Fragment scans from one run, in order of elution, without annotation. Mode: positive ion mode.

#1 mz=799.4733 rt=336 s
70.066 (30), 86.098 (13), 120.084 (13), 147.080 (14), 169.137 (32), 183.153 (9), 185.168 (8), 197.133 (18), 198.130 (12), 211.149 (18), 213.164 (17), 215.144 (9), 217.139 (7), 219.154 (11), 226.124 (40), 229.160 (12), 243.139 (10), 244.135 (100), 245.136 (16), 247.150 (24), 276.142 (8), 294.153 (8), 310.220 (17), 344.196 (11), 391.206 (41), 392.208 (9), 440.261 (9), 797.482 (16)

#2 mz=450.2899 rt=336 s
70.067 (31), 84.046 (3), 86.098 (27), 110.074 (31), 116.073 (100), 117.077 (7), 120.085 (5), 171.153 (4), 178.138 (6), 183.154 (8), 199.149 (6), 211.149 (9), 223.160 (6), 229.163 (5), 251.155 (7), 261.141 (4), 279.151 (8), 348.211 (8), 392.767 (5)

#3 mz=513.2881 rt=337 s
70.066 (20), 72.082 (10), 84.046 (5), 86.098 (3), 101.073 (3), 120.083 (12), 126.057 (3), 167.122 (2), 171.153 (20), 195.117 (5), 199.148 (19), 209.097 (3), 217.138 (9), 227.108 (3), 245.119 (100), 246.122 (11), 342.189 (14), 343.192 (3), 358.220 (4), 373.180 (3), 405.717 (3), 414.227 (31), 414.729 (16), 415.231 (4), 427.280 (5), 455.276 (8), 456.279 (2), 472.302 (3)

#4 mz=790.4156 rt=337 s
70.066 (21), 120.083 (19), 127.090 (5), 136.078 (18), 155.085 (20), 183.153 (5), 211.149 (4), 217.138 (11), 229.160 (100), 230.163 (12), 233.133 (25), 234.136 (4), 245.134 (13), 252.140 (5), 261.129 (27), 262.133 (4), 270.151 (5), 286.183 (40), 287.186 (4), 337.232 (6), 365.227 (3), 383.238 (59), 384.240 (10), 390.190 (6), 408.202 (4), 505.258 (3), 530.310 (4), 552.388 (7)

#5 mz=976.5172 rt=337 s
70.067 (8), 136.078 (3), 155.085 (6), 183.153 (7), 211.149 (8), 217.139 (19), 229.160 (3), 235.149 (9), 245.134 (18), 246.138 (4), 252.140 (7), 263.145 (18), 268.172 (5), 316.194 (24), 317.197 (3), 326.215 (7), 337.231 (26), 338.234 (5), 360.200 (11), 365.226 (34), 366.229 (6), 373.216 (9), 399.212 (6), 470.271 (100), 471.274 (22), 617.342 (4), 714.396 (7), 715.400 (3)

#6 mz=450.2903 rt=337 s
70.067 (30), 72.082 (4), 84.046 (3), 86.098 (29), 110.073 (26), 116.073 (100), 117.076 (6), 120.083 (8), 171.152 (6), 178.137 (6), 183.153 (10), 199.148 (5), 211.148 (9), 217.139 (5), 223.161 (7), 229.160 (3), 245.133 (4), 251.156 (7), 261.142 (4), 279.150 (8), 336.224 (3), 348.212 (8), 378.768 (5), 392.236 (4), 392.765 (12)

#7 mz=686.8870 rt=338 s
70.066 (40), 72.082 (9), 86.098 (9), 110.074 (100), 111.076 (6), 116.073 (20), 120.083 (12), 131.084 (6), 171.153 (19), 183.154 (13), 195.118 (6), 199.148 (14), 211.148 (13), 215.144 (6), 217.085 (6), 217.139 (11), 223.160 (5), 229.159 (46), 230.118 (7), 235.126 (10), 244.133 (15), 245.134 (15), 251.156 (8), 253.135 (16), 275.202 (29), 326.214 (8), 587.830 (38), 588.329 (38)

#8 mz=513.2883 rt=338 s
70.066 (21), 72.082 (10), 84.046 (5), 86.098 (3), 101.073 (3), 120.083 (13), 126.058 (4), 167.121 (2), 171.153 (20), 195.117 (5), 199.148 (19), 200.151 (2), 209.097 (3), 217.138 (10), 227.107 (3), 245.119 (100), 246.122 (12), 342.189 (13), 343.192 (3), 358.220 (4), 373.179 (2), 405.716 (2), 414.227 (26), 414.728 (13), 415.230 (3), 427.280 (5), 455.275 (8), 472.302 (3)

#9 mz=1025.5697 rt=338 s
70.066 (6), 199.148 (8), 245.119 (23), 296.204 (5), 342.188 (33), 343.192 (6), 355.168 (12), 356.154 (7), 359.216 (5), 373.180 (8), 427.279 (9), 455.275 (42), 456.277 (12), 472.301 (14), 486.281 (14), 554.346 (5), 555.342 (12), 583.336 (100), 584.339 (32), 585.344 (6), 653.415 (9), 654.416 (5), 682.407 (12), 781.476 (23), 782.480 (10), 827.446 (85), 828.450 (37), 829.452 (9)

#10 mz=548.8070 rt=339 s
70.066 (25), 72.082 (3), 133.064 (4), 136.078 (16), 155.085 (12), 183.153 (14), 211.148 (4), 213.092 (8), 217.138 (10), 229.160 (7), 230.118 (100), 231.122 (5), 235.149 (12), 240.176 (4), 245.134 (9), 252.140 (8), 263.145 (12), 316.157 (3), 337.231 (15), 360.199 (3), 365.226 (7), 399.211 (3), 419.735 (11), 420.237 (3), 497.282 (2), 507.272 (6)

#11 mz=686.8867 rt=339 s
70.067 (41), 72.082 (10), 86.099 (15), 110.074 (100), 116.073 (26), 120.083 (9), 126.058 (9), 131.084 (8), 156.081 (8), 171.153 (25), 183.153 (15), 199.149 (11), 211.147 (12), 217.084 (9), 217.138 (16), 223.158 (8), 229.160 (53), 230.120 (9), 244.134 (23), 245.134 (14), 251.156 (9), 253.135 (21), 275.202 (32), 342.189 (9), 360.199 (8), 587.829 (36), 588.330 (28), 588.832 (10)

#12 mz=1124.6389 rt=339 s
70.067 (5), 199.148 (7), 229.123 (5), 296.203 (7), 342.188 (27), 344.188 (30), 454.239 (10), 455.225 (5), 455.274 (28), 456.278 (7), 472.250 (14), 472.300 (10), 486.280 (6), 555.341 (7), 583.336 (77), 584.338 (22), 585.340 (5), 653.416 (11), 682.408 (8), 781.475 (43), 782.479 (15), 783.483 (5), 909.491 (5), 926.516 (100), 927.519 (49), 928.518 (14), 1100.599 (5), 1122.585 (5)

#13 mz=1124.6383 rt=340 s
199.148 (7), 247.133 (5), 296.204 (6), 342.188 (28), 343.191 (6), 344.189 (32), 345.192 (5), 427.279 (5), 454.239 (11), 455.231 (6), 455.274 (32), 456.278 (11), 472.250 (17), 472.301 (10), 486.281 (5), 555.341 (8), 583.335 (80), 584.338 (27), 585.341 (5), 653.416 (12), 654.417 (6), 682.405 (10), 781.476 (43), 782.477 (18), 783.483 (5), 926.515 (100), 927.518 (49), 928.520 (16)

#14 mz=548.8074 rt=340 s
70.066 (24), 72.082 (3), 133.063 (4), 136.078 (15), 155.084 (12), 183.153 (13), 211.149 (3), 213.091 (8), 217.138 (10), 229.159 (5), 230.118 (100), 231.121 (5), 235.149 (13), 240.175 (4), 245.133 (10), 252.139 (7), 263.144 (12), 337.230 (16), 360.200 (3), 365.226 (7), 399.211 (4), 419.735 (12), 420.235 (3), 497.282 (2), 507.271 (5)

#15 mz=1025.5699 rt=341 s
70.066 (8), 120.083 (6), 199.148 (9), 245.119 (27), 342.188 (37), 343.192 (8), 355.168 (14), 356.155 (8), 358.220 (6), 359.217 (6), 373.180 (9), 427.279 (12), 455.275 (47), 456.278 (12), 472.302 (15), 486.281 (15), 554.345 (6), 555.341 (13), 583.336 (100), 584.338 (35), 585.343 (5), 653.416 (8), 682.406 (12), 781.476 (22), 782.479 (9), 827.446 (84), 828.448 (39), 829.450 (9)

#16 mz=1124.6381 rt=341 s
70.066 (2), 199.148 (2), 296.201 (2), 342.187 (9), 343.192 (2), 344.188 (11), 359.215 (2), 427.278 (2), 454.238 (4), 455.227 (2), 455.274 (11), 456.277 (3), 472.249 (6), 472.301 (4), 486.282 (2), 555.341 (3), 583.335 (29), 584.337 (9), 585.341 (2), 653.415 (4), 654.414 (2), 682.403 (3), 781.474 (15), 782.476 (7), 926.514 (38), 927.518 (19), 928.520 (5), 1124.655 (100)

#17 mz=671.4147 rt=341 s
70.066 (45), 72.082 (6), 86.098 (7), 98.062 (10), 120.083 (20), 126.057 (18), 167.121 (6), 171.153 (8), 185.169 (15), 195.117 (15), 197.132 (6), 199.148 (5), 213.164 (16), 217.137 (34), 229.160 (11), 245.133 (27), 263.144 (76), 264.147 (8), 279.176 (21), 342.188 (7), 360.199 (71), 361.202 (13), 376.231 (26), 377.233 (6), 459.273 (5), 473.285 (85), 474.288 (20), 671.424 (100)

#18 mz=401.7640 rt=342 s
70.066 (100), 72.082 (16), 84.046 (7), 86.098 (37), 110.073 (54), 115.089 (9), 116.073 (6), 120.083 (23), 132.105 (14), 166.065 (20), 166.090 (18), 169.137 (16), 178.138 (7), 183.153 (14), 185.168 (31), 197.133 (9), 211.148 (6), 213.164 (14), 223.159 (31), 226.123 (9), 229.159 (64), 230.161 (7), 234.128 (11), 251.155 (46), 280.180 (9), 310.219 (6), 364.241 (11), 391.205 (13)

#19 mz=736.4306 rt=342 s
70.066 (14), 72.082 (5), 116.073 (6), 136.078 (6), 183.153 (7), 200.144 (5), 213.091 (4), 213.127 (100), 214.131 (16), 215.142 (5), 217.139 (8), 229.159 (5), 230.118 (55), 231.120 (6), 233.132 (5), 235.148 (7), 245.133 (8), 261.127 (7), 263.144 (9), 337.230 (15), 360.200 (4), 365.225 (15), 376.194 (4), 550.801 (23), 551.303 (16), 551.806 (6), 594.339 (8), 736.438 (15)

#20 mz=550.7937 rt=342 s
70.066 (24), 133.063 (5), 136.078 (15), 155.084 (11), 183.153 (13), 211.148 (5), 213.091 (8), 217.138 (10), 229.159 (7), 230.118 (100), 231.120 (11), 235.148 (11), 240.175 (4), 245.133 (9), 252.139 (8), 263.144 (12), 337.230 (15), 338.233 (3), 360.198 (3), 365.225 (7), 399.210 (3), 419.734 (12), 420.235 (6), 497.280 (2), 507.269 (6), 550.802 (12)

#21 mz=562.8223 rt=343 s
70.066 (39), 72.082 (28), 84.046 (9), 118.089 (33), 120.083 (15), 171.152 (45), 195.116 (9), 199.111 (26), 199.148 (44), 217.138 (13), 227.107 (34), 229.122 (12), 245.133 (21), 247.134 (7), 326.177 (9), 342.187 (23), 344.188 (100), 345.191 (16), 358.219 (8), 405.221 (16), 405.722 (8), 427.278 (10), 455.273 (27), 463.761 (52), 464.262 (24), 464.763 (8), 472.248 (10), 472.300 (12)

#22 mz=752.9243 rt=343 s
70.066 (11), 173.132 (5), 215.143 (100), 216.146 (13), 226.123 (16), 230.118 (6), 296.203 (6), 308.202 (4), 316.193 (13), 340.168 (29), 341.171 (5), 357.194 (5), 360.199 (21), 409.252 (4), 425.259 (10), 426.248 (4), 453.254 (22), 454.258 (6), 522.279 (4), 537.312 (5), 540.288 (4), 545.302 (5), 638.362 (9), 653.373 (68), 654.376 (22), 655.378 (6), 751.383 (4), 752.935 (53)

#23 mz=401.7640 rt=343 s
70.066 (100), 72.082 (11), 84.046 (7), 86.097 (46), 110.073 (69), 115.088 (8), 116.073 (13), 120.083 (23), 132.104 (17), 166.065 (21), 166.089 (19), 169.137 (11), 178.137 (10), 183.152 (15), 185.168 (25), 197.132 (7), 211.147 (8), 213.163 (16), 223.159 (38), 229.158 (85), 230.163 (9), 234.127 (11), 251.155 (60), 252.157 (9), 280.181 (8), 336.220 (10), 364.242 (15), 391.205 (13)

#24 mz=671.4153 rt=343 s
70.066 (44), 72.081 (8), 86.098 (10), 98.061 (5), 120.083 (20), 126.057 (18), 167.122 (5), 171.152 (8), 183.153 (7), 185.168 (17), 195.117 (17), 197.132 (5), 199.149 (5), 213.164 (15), 217.137 (33), 229.158 (9), 245.133 (31), 263.144 (75), 264.148 (12), 279.175 (20), 342.189 (9), 360.198 (91), 361.201 (17), 376.230 (27), 377.233 (6), 473.285 (83), 474.288 (18), 671.424 (100)

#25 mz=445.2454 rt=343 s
70.066 (76), 72.082 (22), 86.098 (12), 110.074 (13), 116.072 (17), 120.083 (11), 127.089 (14), 136.078 (100), 137.081 (13), 155.085 (28), 171.153 (5), 183.153 (5), 217.138 (37), 229.159 (79), 230.162 (10), 235.148 (57), 236.152 (9), 245.132 (26), 263.144 (49), 286.182 (12), 314.185 (8), 383.237 (31), 384.239 (7), 399.211 (11)

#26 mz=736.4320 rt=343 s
70.066 (13), 116.073 (6), 136.078 (6), 155.085 (4), 183.151 (6), 197.131 (4), 200.143 (4), 211.147 (3), 213.091 (4), 213.127 (100), 214.130 (14), 217.138 (6), 229.159 (6), 230.118 (50), 231.120 (8), 233.133 (5), 235.148 (5), 245.134 (7), 261.130 (4), 263.143 (6), 312.196 (4), 337.230 (10), 365.226 (9), 550.802 (18), 551.304 (12), 551.805 (4), 594.338 (7), 736.440 (11)

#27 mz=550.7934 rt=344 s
70.066 (23), 72.082 (2), 133.063 (4), 136.078 (14), 155.084 (11), 183.152 (12), 211.148 (3), 213.091 (8), 217.137 (9), 229.159 (4), 230.117 (100), 231.121 (10), 235.148 (11), 240.175 (4), 245.133 (9), 252.139 (8), 263.143 (12), 337.230 (16), 338.233 (3), 360.198 (3), 365.225 (7), 399.210 (3), 419.733 (12), 420.235 (5), 497.280 (2), 507.268 (6), 550.801 (11)

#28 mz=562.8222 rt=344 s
70.066 (40), 72.082 (29), 84.046 (10), 101.072 (8), 118.088 (30), 120.083 (15), 171.152 (41), 195.116 (8), 199.111 (27), 199.148 (40), 217.138 (15), 227.107 (31), 229.122 (14), 245.132 (22), 342.187 (24), 344.187 (100), 345.190 (15), 358.219 (8), 405.220 (15), 405.721 (8), 427.278 (9), 455.273 (24), 463.760 (47), 464.262 (22), 464.763 (7), 472.249 (9), 472.300 (12), 562.830 (16)

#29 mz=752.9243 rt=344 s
70.066 (11), 101.072 (4), 173.132 (5), 215.143 (100), 216.146 (11), 226.122 (16), 230.117 (7), 296.201 (6), 308.202 (4), 316.193 (13), 331.167 (4), 340.167 (26), 341.169 (5), 360.198 (16), 409.251 (5), 425.258 (6), 426.244 (4), 453.253 (19), 454.256 (5), 537.313 (5), 540.287 (4), 545.303 (5), 636.356 (4), 638.362 (8), 653.372 (57), 654.375 (18), 751.382 (4), 752.934 (51)

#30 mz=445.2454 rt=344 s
70.066 (81), 72.082 (17), 86.098 (11), 110.073 (8), 116.073 (15), 120.083 (14), 127.089 (17), 136.078 (100), 137.081 (8), 155.084 (25), 183.153 (6), 217.138 (40), 218.139 (5), 229.159 (71), 230.161 (10), 235.148 (58), 236.151 (9), 245.133 (23), 246.137 (5), 263.144 (38), 264.146 (6), 286.181 (14), 314.184 (8), 379.704 (4), 383.234 (31), 384.239 (7), 399.211 (12)

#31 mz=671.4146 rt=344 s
70.066 (40), 72.082 (9), 86.098 (7), 98.062 (10), 120.083 (23), 126.057 (18), 167.121 (8), 171.152 (12), 183.153 (7), 185.168 (13), 195.116 (13), 213.163 (15), 217.138 (34), 218.140 (6), 229.158 (7), 245.133 (34), 246.134 (5), 263.144 (68), 264.147 (8), 279.175 (19), 342.187 (8), 360.198 (66), 361.201 (16), 376.229 (30), 377.233 (6), 473.284 (100), 474.286 (24), 671.423 (98)

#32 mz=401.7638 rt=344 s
70.066 (76), 72.082 (6), 86.098 (28), 110.073 (55), 115.088 (6), 116.073 (10), 120.083 (13), 132.104 (12), 138.070 (6), 166.064 (21), 166.090 (8), 178.136 (9), 183.152 (8), 185.168 (12), 211.147 (6), 213.164 (7), 223.159 (28), 229.159 (100), 230.161 (16), 233.145 (6), 234.127 (14), 235.127 (6), 251.155 (52), 252.158 (7), 261.138 (8), 336.221 (9), 364.239 (21), 376.205 (7)

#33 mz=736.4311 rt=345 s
70.066 (10), 116.073 (8), 136.078 (6), 155.084 (3), 183.153 (5), 197.133 (3), 200.144 (5), 213.127 (100), 214.130 (12), 215.141 (3), 217.138 (6), 229.159 (3), 230.118 (41), 231.121 (5), 235.148 (5), 245.133 (7), 252.139 (3), 261.128 (3), 263.146 (5), 312.196 (3), 337.229 (10), 365.225 (10), 550.802 (16), 551.302 (12), 551.802 (5), 594.333 (6), 609.353 (3), 736.439 (9)

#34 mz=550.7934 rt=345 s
70.066 (23), 72.082 (2), 133.063 (5), 136.078 (16), 155.084 (12), 183.152 (12), 211.147 (2), 213.090 (8), 217.137 (9), 229.158 (3), 230.117 (100), 231.120 (11), 235.148 (12), 240.175 (4), 245.132 (9), 252.139 (8), 263.143 (12), 337.229 (16), 338.232 (3), 360.198 (3), 365.224 (7), 399.210 (3), 419.733 (12), 420.234 (6), 497.280 (3), 507.268 (6), 550.801 (11)

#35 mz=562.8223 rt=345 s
70.066 (39), 72.082 (30), 84.046 (11), 101.073 (9), 118.088 (30), 120.083 (18), 171.152 (41), 199.111 (26), 199.147 (39), 217.137 (14), 227.107 (30), 229.122 (13), 245.132 (19), 326.177 (8), 342.187 (24), 344.187 (100), 345.191 (17), 358.219 (9), 405.220 (15), 405.720 (7), 427.278 (9), 455.272 (23), 463.760 (51), 464.261 (25), 464.763 (8), 472.248 (11), 472.300 (12), 562.829 (16)

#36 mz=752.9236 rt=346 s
70.066 (13), 101.073 (4), 173.132 (4), 215.143 (100), 216.146 (11), 226.122 (17), 230.117 (8), 296.202 (8), 308.202 (5), 316.192 (14), 340.167 (25), 341.168 (5), 357.195 (4), 360.198 (19), 409.251 (5), 425.257 (8), 426.246 (4), 453.253 (18), 454.254 (5), 537.312 (5), 540.287 (4), 545.301 (4), 638.362 (8), 653.371 (55), 654.375 (20), 655.377 (5), 751.376 (4), 752.933 (54)

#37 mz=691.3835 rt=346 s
70.066 (16), 147.079 (15), 183.152 (7), 185.095 (5), 211.148 (6), 215.142 (7), 217.138 (16), 223.159 (5), 226.158 (9), 227.106 (6), 229.159 (33), 233.099 (11), 244.133 (100), 245.134 (16), 251.154 (6), 261.094 (5), 263.143 (5), 689.443 (10), 691.391 (77)

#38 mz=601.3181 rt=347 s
70.066 (66), 116.072 (12), 120.067 (13), 136.078 (38), 155.084 (19), 173.131 (11), 183.152 (27), 201.127 (10), 212.106 (31), 213.090 (10), 217.086 (13), 217.137 (45), 230.117 (100), 231.120 (10), 234.113 (14), 235.148 (23), 245.132 (26), 252.138 (17), 263.144 (19), 314.140 (16), 331.167 (74), 332.168 (12), 337.229 (49), 338.233 (9), 360.198 (13), 365.224 (29), 507.268 (8), 601.324 (51)

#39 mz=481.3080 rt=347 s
70.066 (46), 71.070 (5), 72.081 (6), 86.098 (15), 116.072 (10), 120.082 (4), 130.051 (7), 136.078 (13), 147.079 (24), 155.084 (5), 169.135 (9), 183.152 (11), 197.131 (17), 211.147 (20), 213.163 (5), 217.137 (8), 229.158 (5), 235.148 (9), 244.133 (100), 245.133 (16), 263.143 (6), 310.217 (20), 379.704 (7), 481.313 (8)

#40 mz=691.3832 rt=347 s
70.066 (18), 86.098 (5), 110.072 (5), 116.072 (4), 120.082 (4), 129.106 (4), 147.079 (16), 167.083 (4), 183.153 (8), 185.095 (5), 211.146 (4), 215.141 (6), 217.137 (16), 223.159 (5), 226.159 (10), 227.105 (6), 229.158 (31), 230.116 (5), 233.100 (10), 244.133 (100), 245.134 (19), 251.154 (8), 263.143 (4), 689.443 (13), 691.391 (77)

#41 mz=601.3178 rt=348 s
70.066 (66), 116.072 (11), 120.067 (9), 136.078 (42), 155.084 (21), 173.131 (11), 183.152 (30), 212.106 (26), 213.090 (13), 217.085 (12), 217.136 (45), 230.117 (100), 231.120 (13), 234.112 (14), 235.148 (21), 245.132 (27), 252.138 (23), 263.143 (25), 314.141 (16), 331.166 (78), 332.169 (14), 337.229 (49), 338.232 (10), 360.198 (11), 365.225 (23), 592.320 (10), 592.815 (12), 601.325 (47)

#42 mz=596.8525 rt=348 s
70.066 (37), 86.098 (25), 116.073 (13), 136.078 (17), 155.084 (7), 169.136 (7), 183.152 (16), 200.142 (15), 211.147 (10), 215.142 (100), 216.145 (12), 217.086 (10), 217.138 (10), 228.138 (49), 229.158 (14), 230.117 (27), 244.134 (17), 245.120 (11), 308.202 (11), 316.191 (15), 318.135 (16), 331.167 (10), 337.229 (9), 341.223 (24), 545.300 (12), 587.854 (10), 595.315 (7), 596.859 (21)

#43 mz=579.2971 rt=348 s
70.066 (42), 86.097 (6), 120.082 (5), 141.104 (6), 167.084 (7), 169.099 (7), 183.152 (8), 184.111 (3), 185.094 (4), 195.078 (3), 212.107 (10), 215.142 (3), 229.158 (100), 230.118 (4), 230.162 (14), 238.121 (3), 244.135 (3), 256.132 (4), 288.121 (3), 309.150 (6), 326.213 (4), 440.257 (16), 513.753 (3), 534.227 (5), 570.792 (14), 571.292 (9), 571.799 (4), 579.302 (41)

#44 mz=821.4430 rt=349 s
70.066 (30), 86.097 (8), 127.089 (10), 155.083 (21), 169.136 (84), 170.138 (6), 183.151 (6), 197.132 (19), 211.148 (7), 213.126 (5), 215.142 (100), 216.145 (7), 229.157 (13), 244.133 (11), 272.164 (32), 310.217 (8), 326.212 (13), 338.140 (47), 339.142 (7), 385.251 (24), 409.214 (33), 410.216 (8), 437.210 (28), 438.212 (6), 550.295 (18), 581.373 (11), 607.317 (17), 821.450 (97)

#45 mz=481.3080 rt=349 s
70.066 (46), 72.083 (4), 86.097 (14), 110.072 (3), 116.072 (9), 120.082 (5), 130.052 (9), 136.078 (12), 147.079 (18), 155.083 (6), 169.135 (9), 183.152 (16), 197.131 (15), 211.147 (24), 213.162 (5), 217.137 (8), 226.122 (3), 227.105 (7), 229.157 (6), 235.147 (5), 244.132 (100), 245.135 (19), 263.142 (5), 310.217 (20), 311.219 (5), 409.287 (5), 454.272 (4), 481.314 (11)

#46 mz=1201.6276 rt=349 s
217.137 (3), 230.117 (3), 245.132 (3), 263.142 (2), 331.166 (7), 337.228 (9), 360.198 (4), 365.223 (24), 366.227 (4), 399.208 (3), 541.306 (3), 576.322 (2), 594.333 (24), 595.337 (7), 609.349 (9), 610.352 (3), 695.382 (23), 696.384 (9), 697.386 (2), 838.457 (5), 839.460 (3), 871.483 (5), 872.488 (3), 939.505 (8), 940.508 (4), 1100.590 (2), 1199.660 (5), 1201.640 (100)

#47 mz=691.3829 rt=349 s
70.066 (18), 86.098 (4), 116.073 (3), 120.082 (3), 147.078 (19), 167.083 (4), 185.094 (8), 211.147 (4), 215.142 (9), 217.136 (14), 223.158 (4), 226.158 (13), 227.106 (9), 229.158 (18), 230.117 (4), 233.098 (12), 244.132 (100), 245.134 (21), 251.155 (8), 261.095 (5), 689.443 (7), 691.389 (85)

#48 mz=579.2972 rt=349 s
70.066 (45), 86.097 (7), 120.082 (5), 141.104 (7), 167.084 (7), 169.100 (5), 183.153 (5), 185.095 (4), 195.079 (3), 212.106 (9), 229.158 (100), 230.117 (3), 230.161 (13), 235.111 (3), 244.133 (3), 256.133 (5), 309.148 (6), 326.211 (3), 419.197 (3), 440.256 (14), 441.261 (4), 513.756 (3), 534.225 (4), 570.297 (4), 570.791 (15), 571.293 (10), 571.790 (4), 579.303 (44)

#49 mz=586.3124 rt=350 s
70.066 (31), 86.098 (6), 115.088 (3), 120.082 (4), 133.063 (3), 136.078 (30), 143.119 (6), 155.084 (9), 171.115 (9), 183.152 (21), 211.147 (13), 213.090 (9), 217.136 (17), 229.158 (4), 230.117 (100), 231.120 (11), 235.148 (4), 245.132 (20), 252.138 (7), 261.128 (3), 301.155 (11), 302.158 (3), 334.182 (8), 337.229 (18), 338.230 (4), 365.223 (9), 578.306 (8), 586.319 (19)

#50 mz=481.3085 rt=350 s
70.066 (41), 72.081 (6), 86.098 (14), 116.072 (6), 120.083 (4), 130.051 (7), 136.077 (15), 147.078 (23), 155.083 (5), 169.136 (8), 183.152 (15), 185.167 (4), 197.131 (20), 211.146 (23), 213.162 (4), 217.136 (7), 226.121 (6), 227.106 (7), 229.158 (5), 235.146 (7), 244.133 (100), 245.135 (23), 263.142 (6), 310.216 (17), 311.218 (4), 379.702 (4), 409.287 (5), 481.315 (10)

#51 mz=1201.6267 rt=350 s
217.137 (2), 230.116 (2), 245.131 (4), 263.144 (3), 331.166 (9), 337.228 (10), 338.232 (2), 360.197 (4), 365.223 (26), 366.227 (5), 399.207 (3), 541.306 (3), 594.332 (18), 595.336 (6), 596.339 (2), 609.348 (9), 610.349 (3), 695.381 (29), 696.383 (11), 697.384 (2), 838.459 (3), 871.481 (5), 872.486 (3), 939.505 (9), 940.508 (5), 1100.594 (2), 1199.663 (6), 1201.642 (100)

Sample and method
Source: Burkholderia
MS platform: impact
Preparation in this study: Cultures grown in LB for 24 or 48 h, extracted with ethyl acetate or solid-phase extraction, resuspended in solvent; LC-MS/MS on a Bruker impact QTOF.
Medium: LB
Genotype: hmgA variant
Extract: solid-phase extraction
Strain: Burkholderia cenocepacia J2315
Study: Burkholderia trimethoprim LB
Accession: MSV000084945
